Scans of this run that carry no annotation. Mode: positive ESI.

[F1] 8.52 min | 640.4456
above 50% of base peak	640.4442
below 15%	637.9778	637.5255	637.4658	637.4450	482.3807	476.9321	414.3893	411.3573	327.1492	299.2176	205.0993	185.1376	152.1185

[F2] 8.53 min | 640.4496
above 50% of base peak	640.4468
15-50%	638.4855	637.4576
below 15%	638.6036	620.4487	595.4682	558.3848	437.3280	397.3307	385.2559	367.2665	327.1997	254.1702	225.0815

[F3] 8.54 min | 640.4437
above 50% of base peak	640.4479
below 15%	638.4693	638.0518	637.4936	637.4656	637.3927	423.1922	411.3670	284.2008	231.1980	214.1582	175.1319	95.0845	81.0314

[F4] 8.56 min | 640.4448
above 50% of base peak	640.4450
below 15%	638.4586	637.9540	637.4653	617.7248	521.9889	486.3628	465.3586	411.3615	381.2375	301.2228	231.2007	214.1568	173.1584

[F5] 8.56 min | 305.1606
above 50% of base peak	305.1572
below 15%	303.1452	292.1631	256.0052	236.0067	175.1131	171.0137	80.9515

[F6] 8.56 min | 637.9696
above 50% of base peak	636.4559	635.4444	634.4673	313.2026
15-50%	634.4180	619.3517	599.1177	243.1744	235.2130	185.1281	177.0994	161.1381	115.1124	87.0464

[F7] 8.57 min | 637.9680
above 50% of base peak	635.4623	635.4246	634.4508
15-50%	637.9767	636.4448	635.1347	425.3734	361.2935	243.1791	237.1556	175.1359	168.1223	162.9113	83.0850

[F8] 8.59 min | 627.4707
above 50% of base peak	624.0365	231.1978	214.1530	185.1346	173.1528	115.1102
15-50%	625.0344	543.3857	427.3065	371.2377	347.2903	243.1748	233.1733	81.0319

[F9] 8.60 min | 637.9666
above 50% of base peak	637.9697	636.4396	635.4899	635.4338	243.1767
15-50%	634.4427	629.9539	619.4149	574.4597	469.3492	360.2478	214.1574	173.1467	117.0931

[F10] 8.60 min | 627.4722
above 50% of base peak	214.1559
15-50%	624.0267	487.3228	301.2180	272.1963	243.1806	185.1346	173.1531	115.1111	81.0319
below 15%	625.4807	445.3099	348.2752	117.0901

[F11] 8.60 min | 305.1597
above 50% of base peak	305.1581
below 15%	303.1491	284.8133	264.1655	262.0335	225.0488	212.1110	204.0752	161.0936	161.0795	145.1031	144.0909

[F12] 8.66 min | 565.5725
above 50% of base peak	565.5667	310.3117
15-50%	282.2801
below 15%	563.4218	563.3489	562.4719	342.7727	327.3313	311.3113	309.3209	299.3069	283.2901	278.2290	268.1558

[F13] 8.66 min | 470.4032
above 50% of base peak	429.3775
15-50%	430.3788
below 15%	430.8494	411.3722	393.3537	357.3184	307.2349	271.2078	251.1807	211.1395	197.1315	171.1208	163.1611	123.0780

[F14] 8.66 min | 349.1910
above 50% of base peak	347.1880	347.1567	330.1716	330.1050	222.1074	207.2116
15-50%	341.1698	216.0997	95.0890

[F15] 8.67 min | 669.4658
above 50% of base peak	669.4616
15-50%	173.0837
below 15%	667.7084	667.4636	667.2809	666.7017	666.4267	438.2853	285.8203	250.9203	222.2417	204.1544	203.1416	117.0887

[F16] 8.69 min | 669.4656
above 50% of base peak	669.4684
15-50%	666.4468	233.1740	175.1318
below 15%	667.4940	666.7786	666.7293	666.4015	649.6321	360.7782	330.2367	289.9397	214.1509	117.0910

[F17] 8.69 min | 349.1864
above 50% of base peak	349.1850
below 15%	347.1673	279.1247	277.9252	250.1111	239.0842	203.1751	163.0782

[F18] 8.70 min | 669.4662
above 50% of base peak	669.4643
below 15%	667.4966	667.4401	667.1471	666.9929	666.5117	666.4201	299.2542	262.8368	231.1488	224.1712	214.1577	155.1841	139.0705

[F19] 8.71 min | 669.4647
above 50% of base peak	669.4654
below 15%	667.4818	667.4072	667.2213	666.9865	666.4362	658.9800	364.2417	272.1943	215.1427	175.1380	173.1557	165.9281	83.0581

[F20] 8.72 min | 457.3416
above 50% of base peak	457.3441
15-50%	345.2163	120.9670
below 15%	455.2028	439.3363	363.0517	286.8481	262.1717	242.2783	236.7689	233.0892	201.1496	149.1011	93.0240

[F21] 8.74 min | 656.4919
above 50% of base peak	243.1769	214.1573	173.1522	115.1104
15-50%	654.3989	653.3992	429.2834	311.2200	272.2000	231.1935	185.1323	175.1331
below 15%	329.2458	215.1616

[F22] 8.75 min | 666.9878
above 50% of base peak	666.9872	665.4369	664.4988	663.4802	658.4885	631.6190	301.2182	231.0916	230.1447	214.1547	117.0924
15-50%	637.2961	496.3551	243.1714

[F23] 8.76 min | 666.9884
above 50% of base peak	665.4509	663.4620	243.1761	173.1550
15-50%	664.4632	658.9924	467.8131	272.1977	233.1803	214.1559	175.1325	170.1143	115.1129	108.0855

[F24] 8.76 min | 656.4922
above 50% of base peak	214.1587	185.1357	173.1555	115.1112	81.0305
15-50%	654.4068	653.3983	487.3158	371.2466	313.1980	272.2001	231.1939	175.1306	117.0886

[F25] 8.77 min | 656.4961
above 50% of base peak	214.1554	185.1343	173.1551	117.0913	115.1124	81.0316
15-50%	654.4216	653.3998	429.2808	371.2285	272.6975	272.2016	243.1776	233.1735

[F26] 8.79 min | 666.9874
above 50% of base peak	666.9890	665.4456	617.9526	272.1992	214.1560
15-50%	445.3068	438.7836	359.2547	265.9438	253.8352	238.8053	236.2392	115.1123	101.0606

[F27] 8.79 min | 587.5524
above 50% of base peak	587.5474
15-50%	412.3676	411.3608
below 15%	578.9813	558.0134	476.1830	309.3265	304.1828	283.2330	282.2711	233.1463	217.1123	121.1017	87.0456

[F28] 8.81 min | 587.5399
above 50% of base peak	587.5485	411.3651
15-50%	412.3763	248.8543
below 15%	585.4866	584.4624	346.0536	309.3420	290.0966	268.8157	251.1264	233.1821	186.9482	128.9520

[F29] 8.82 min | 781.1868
above 50% of base peak	781.1900
15-50%	779.5521	778.5209	777.5688	777.4904	737.5143	473.2186	371.1118	369.9395	345.7231	299.0679	253.1006	175.1118	117.0906

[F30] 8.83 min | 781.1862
above 50% of base peak	781.1884
15-50%	373.1039
below 15%	779.5422	779.5070	779.4520	430.1115	372.1072	355.0779	287.0060	264.1773	223.0676	214.1312	159.1356	117.0922

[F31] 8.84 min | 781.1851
above 50% of base peak	781.1827
below 15%	779.5656	778.2367	777.5293	699.4782	609.2744	554.3692	504.0625	372.0999	355.0549	301.0396	221.0792	191.0038	162.9101

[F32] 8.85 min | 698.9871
above 50% of base peak	698.9843
15-50%	697.4362	696.5042
below 15%	695.4691	455.2330	417.2827	400.2838	391.9145	328.2568	313.1803	303.1646	293.1764	208.9115	193.0134

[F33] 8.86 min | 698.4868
above 50% of base peak	698.4887
below 15%	696.5069	696.0100	695.5927	695.4705	504.8863	447.2866	333.9803	243.1817	223.8110	223.1343	191.9070	117.0932	80.9495

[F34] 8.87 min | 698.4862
above 50% of base peak	698.4889
below 15%	696.0067	695.9610	675.0292	603.5377	457.3261	445.2607	358.7946	327.8894	323.0919	195.1497	190.8975	166.1605	117.0908

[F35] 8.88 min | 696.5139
above 50% of base peak	693.4548	677.8934	214.1610	115.1117
15-50%	694.1437	693.1250	301.2166	298.7361	215.1712	211.1965	190.9131	161.1179	147.1044	108.0858

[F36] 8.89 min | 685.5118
above 50% of base peak	214.1535	173.1546
15-50%	601.4266	543.3898	429.2762	369.2570	272.2001	243.1755	231.1955	185.1351	175.1374	115.1101	81.0301
below 15%	159.1357

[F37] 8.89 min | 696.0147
above 50% of base peak	696.0092	694.4846	641.3287	564.2419	371.2426	247.8277	210.8064	190.9026	101.0985
15-50%	545.6964	409.2668	204.1566	175.1440	117.0919

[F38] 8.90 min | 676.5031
above 50% of base peak	233.1759	175.1357	173.1532	117.0904	115.1132
15-50%	676.5106	673.4810	291.2167	115.0723
below 15%	674.4624	349.2579	332.2315	231.2010	116.1171

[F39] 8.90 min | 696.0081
above 50% of base peak	693.4730	693.3857	691.9490	682.0125	675.7867	675.4469	526.7214	481.7774	417.2597	406.2221	402.2643	369.3890	191.1699	173.1560

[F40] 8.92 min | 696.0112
above 50% of base peak	696.0027	190.9011
15-50%	693.5609	693.4885	693.1230	692.1970	540.8505	373.2590	331.1882	330.2431	329.1973	231.1569	214.1545	115.1146

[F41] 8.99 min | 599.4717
above 50% of base peak	411.3615
15-50%	412.3632	317.1693
below 15%	597.5007	597.4232	487.3225	479.4680	435.2390	430.3814	413.4000	203.0494	184.8918	184.1161	151.1467

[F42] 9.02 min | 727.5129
above 50% of base peak	727.5082
15-50%	724.2515	723.9994
below 15%	725.0214	724.9825	724.7549	611.4172	597.3729	480.4040	454.3246	349.2945	325.2364	293.9178	117.0991

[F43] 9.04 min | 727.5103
above 50% of base peak	727.5049
below 15%	725.5388	725.4843	725.2495	725.0291	724.5006	724.4102	724.2419	696.2943	664.0868	659.8381	558.4041	517.3696	292.1418

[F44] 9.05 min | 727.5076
above 50% of base peak	727.5096
15-50%	724.2402
below 15%	725.7422	725.5389	725.0291	724.4973	716.5189	700.9004	523.6710	452.3396	282.9639	208.9120	206.1389	106.9669

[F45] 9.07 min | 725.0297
above 50% of base peak	725.0303	723.4780	721.5361	721.4863	686.4601	551.3383	190.9041
15-50%	721.9836	387.2438	277.1360	275.0739	217.1022	198.0181	116.0726

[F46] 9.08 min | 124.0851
above 50% of base peak	124.0869
below 15%	124.0382	123.9690	123.0927

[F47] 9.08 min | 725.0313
above 50% of base peak	725.0359	723.4943	245.1645
15-50%	721.5166	706.5408	629.5651	619.3992	399.8190	391.8027	389.2485	301.7156	283.1327	222.1082	214.1586

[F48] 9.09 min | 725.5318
above 50% of base peak	725.5325	723.4706	722.6766	721.8144	685.4257	678.4476	647.3901	642.4370	601.7595	363.9124	253.1498	247.1862	185.1327	115.1175

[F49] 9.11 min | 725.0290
above 50% of base peak	725.0252	214.1545
15-50%	723.5018	723.4561	679.4556	561.2700	481.3714	446.2849	439.2084	322.2068	313.2103	189.1287	181.0959	81.0315

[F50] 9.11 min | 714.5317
above 50% of base peak	272.1975	243.1745	214.1549	185.1340	173.1568	115.1112
15-50%	543.3867	369.2637	289.2352	272.7019	233.1799	210.8945	117.0914	81.0310

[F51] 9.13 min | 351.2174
above 50% of base peak	349.1847
below 15%	333.2177	333.1605	327.1840	306.9413	211.0988	184.8893	178.9872	149.0917	144.1396	121.0243	111.0049

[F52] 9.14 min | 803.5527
above 50% of base peak	800.5625	767.5284	737.5122	558.8097	525.3594	474.1494	385.0466	355.3298	313.1846	293.2187	286.8600	209.9760	195.1488	108.0881

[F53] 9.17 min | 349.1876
above 50% of base peak	349.1846
below 15%	347.2557	347.1739	331.1604	287.1703	203.1075	138.9086	114.0587	103.0393	89.0596

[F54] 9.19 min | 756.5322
above 50% of base peak	756.5308
below 15%	754.5338	754.2577	753.6313	753.5708	713.9874	545.8561	465.2578	433.8064	382.2447	326.2127	268.9309	233.1773	95.0931

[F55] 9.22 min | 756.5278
above 50% of base peak	756.5268
below 15%	754.5440	754.0293	753.6072	753.5068	753.0323	728.0104	711.3417	644.3940	336.7456	281.1889	231.2034	215.1415	117.0918

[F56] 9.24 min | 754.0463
above 50% of base peak	754.0460	750.5064	563.3840	359.2685	349.1821	215.1477	201.8148
15-50%	513.1775	483.1627	435.2816	380.2466	371.2394	282.2747	208.9065

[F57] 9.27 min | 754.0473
above 50% of base peak	754.0465	752.2285	587.3866	563.3836	416.7614	299.3481	293.2009	165.1807
15-50%	752.5354	371.2418	249.8607	185.1189	179.1414	87.0390

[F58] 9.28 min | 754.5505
above 50% of base peak	754.5458	751.4996	214.1551	190.9018	117.0890	115.1130
15-50%	752.5333	751.5437	669.4325	447.2986	315.2040	313.2035	175.1351	173.1549

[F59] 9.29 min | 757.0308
above 50% of base peak	757.0302
below 15%	755.0672	754.5479	754.0546	753.5140	724.7580	492.8393	447.8354	301.2161	272.1965	177.1263	115.1113	95.0843	87.0484

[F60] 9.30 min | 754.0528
above 50% of base peak	754.0420
15-50%	751.5069	745.5635	723.3007	697.5582	642.9215	415.1040	376.1790	331.2407	293.2111	231.1776	207.1480	173.1540	166.1438

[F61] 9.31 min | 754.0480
above 50% of base peak	754.0546	243.1799
15-50%	752.2669	545.3718	505.3459	468.3080	416.7785	325.2209	288.1902	215.1624	199.0107	186.1196	175.1268	171.1419

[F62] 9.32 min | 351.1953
above 50% of base peak	349.1870
15-50%	351.1906
below 15%	349.0764	331.0964	315.1859	311.2279	265.1093	246.1592	235.0981	224.1013	209.0714	177.0862	162.0889	98.9847

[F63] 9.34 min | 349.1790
above 50% of base peak	349.1833
below 15%	347.1831	277.1714	168.9816	121.1031

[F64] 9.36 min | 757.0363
above 50% of base peak	757.0310
below 15%	755.5125	754.5483	754.0516	753.5305	682.5307	621.4369	419.3472	352.0875	253.0968	247.8311	214.1540	175.1319	117.0930

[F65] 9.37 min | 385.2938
above 50% of base peak	385.2925
below 15%	383.3277	383.2728	339.3639	338.3557	315.1933	255.1250	250.1026	218.1358	197.0802	173.0983	164.1123	142.1308	90.9805

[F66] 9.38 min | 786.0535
above 50% of base peak	786.0524
15-50%	783.5724	782.8058	782.5894	782.5413	782.0338	677.7969	395.9477	312.2806	273.1920	243.1775	176.1305	175.1342	157.1050

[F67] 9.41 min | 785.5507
above 50% of base peak	785.5465
below 15%	783.8649	783.5753	783.2874	783.1604	783.0653	782.7776	782.5414	782.2969	782.0327	452.7279	175.1344	117.0905	108.0851

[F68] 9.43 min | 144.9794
above 50% of base peak	121.9654
15-50%	144.9796	131.9614
below 15%	123.9647	116.9707	88.0782

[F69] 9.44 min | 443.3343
above 50% of base peak	443.3373
15-50%	441.3153
below 15%	441.2570	441.1295	441.0888	421.7864	411.0721	404.9037	373.2224	337.1432	324.1506	273.0718	263.1070	155.0684

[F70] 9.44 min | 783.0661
above 50% of base peak	783.0693
15-50%	781.5494	779.7309	723.8314	677.4329	373.0936	370.8296	321.7257	289.1477	271.1540	255.1613	175.1354	175.0589	81.0697

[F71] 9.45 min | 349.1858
above 50% of base peak	349.1845
below 15%	347.2512	347.2009	347.1617	347.1085	304.1525	302.2848	274.0101	267.1147	254.9055	233.1255

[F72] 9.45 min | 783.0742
above 50% of base peak	781.5741	780.8912	737.5123	613.2219	231.1934	193.1339	175.1335	173.1543
15-50%	613.4361	493.6661	292.2216	291.1967	285.8230	186.1132

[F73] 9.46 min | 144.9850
above 50% of base peak	121.9662
15-50%	144.9834
below 15%	133.9604	103.9554

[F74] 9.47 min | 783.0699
above 50% of base peak	780.5324	779.5609	487.8277	481.2572	454.9641	408.0616	331.7311	294.1071	272.6957	233.1503	215.1423	214.1472	170.9625	126.0556

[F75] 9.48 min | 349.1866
above 50% of base peak	349.1827
below 15%	347.1771	347.1420	333.2037	308.0551	179.0723	89.0611

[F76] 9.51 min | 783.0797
above 50% of base peak	783.0782	781.5496	780.7974	460.3233	395.0169	309.2417	175.1359	117.0903
15-50%	779.2120	695.7208	640.4502	618.4460	438.7852	380.2098

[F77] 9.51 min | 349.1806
above 50% of base peak	349.1853
below 15%	347.1720	346.2450	321.0648	249.1134	242.9924	237.1042	232.1696	223.1177	173.0741	133.0988	132.0771	121.0536

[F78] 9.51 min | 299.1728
above 50% of base peak	283.2633	283.1885	283.1408	257.1072	253.1801	228.8711	205.8823	200.1299	199.0214	177.1170	133.0848	100.0809	95.0461
15-50%	297.1642

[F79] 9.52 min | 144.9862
above 50% of base peak	121.9673
below 15%	131.9599	128.9522	123.9630	116.9729

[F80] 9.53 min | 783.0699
above 50% of base peak	779.0402	745.4891	739.7501	617.4843	539.3180	305.2337	301.7229	233.1577	214.1514	173.1598	127.0815	117.0888	115.0755	81.0400

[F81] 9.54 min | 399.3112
above 50% of base peak	399.3064
below 15%	397.1777	387.0001	312.1627	232.0823	231.1107	228.7959	197.0790	190.9120	179.0927	149.9983	140.8980	119.9569	115.9625

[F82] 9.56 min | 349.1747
above 50% of base peak	347.1775
15-50%	347.1288	347.0316	333.2003	329.1314	308.0852	302.1076	289.1514	288.0143	269.2505	199.0022	183.2133	173.1524	162.9107

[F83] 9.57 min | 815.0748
above 50% of base peak	815.0755
15-50%	812.1031	811.5668
below 15%	736.7137	679.4581	658.1301	583.8921	389.2506	325.2231	272.1765	239.0379	175.1384	157.1199	117.0920

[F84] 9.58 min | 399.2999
above 50% of base peak	397.3279	397.1898	357.2189	341.3093	341.1160	315.9864	273.9568	233.0749	177.9799	132.9823	115.0717
15-50%	337.1448	305.2432	159.1301

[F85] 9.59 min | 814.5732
above 50% of base peak	814.5701
below 15%	812.2289	812.2005	812.1043	811.5659	810.6063	702.9092	696.4501	681.4605	496.8283	487.3164	331.2408	247.8232	175.1319

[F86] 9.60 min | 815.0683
above 50% of base peak	815.0737
below 15%	813.3832	812.5950	812.0822	811.5544	811.0526	795.5449	786.0831	554.3899	502.9026	496.8210	473.9831	383.2609	244.1627

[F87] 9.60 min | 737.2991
above 50% of base peak	569.3785
15-50%	570.4042	457.2577
below 15%	735.2607	703.9740	571.4005	496.3262	471.0684	454.2841	403.2275	339.2122	244.1641	132.1061	89.0586

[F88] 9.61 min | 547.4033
above 50% of base peak	305.1407
15-50%	323.1511	306.1411	209.0746	193.0130
below 15%	545.3823	400.2588	374.2648	264.0982	238.0302	231.0277	213.9803	194.0146	137.1099

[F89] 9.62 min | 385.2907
above 50% of base peak	383.2799	338.3471
15-50%	383.1682	368.2621	361.2425	342.1170	339.3595	330.0919	321.3190	308.2142	246.9447	217.0466	138.1284	80.9486

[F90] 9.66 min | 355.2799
above 50% of base peak	355.2806
below 15%	353.1616	334.8760	332.8842	320.7032	283.1114	253.1469	243.1083	217.0974	189.0356	151.1481	131.0924	101.0724	93.0742

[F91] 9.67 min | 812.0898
above 50% of base peak	812.0889	768.2737	728.4978	724.7085	706.1081	670.2009	661.4561	551.3574	460.8020	435.9651	421.9725	339.8786	173.1542	157.1258
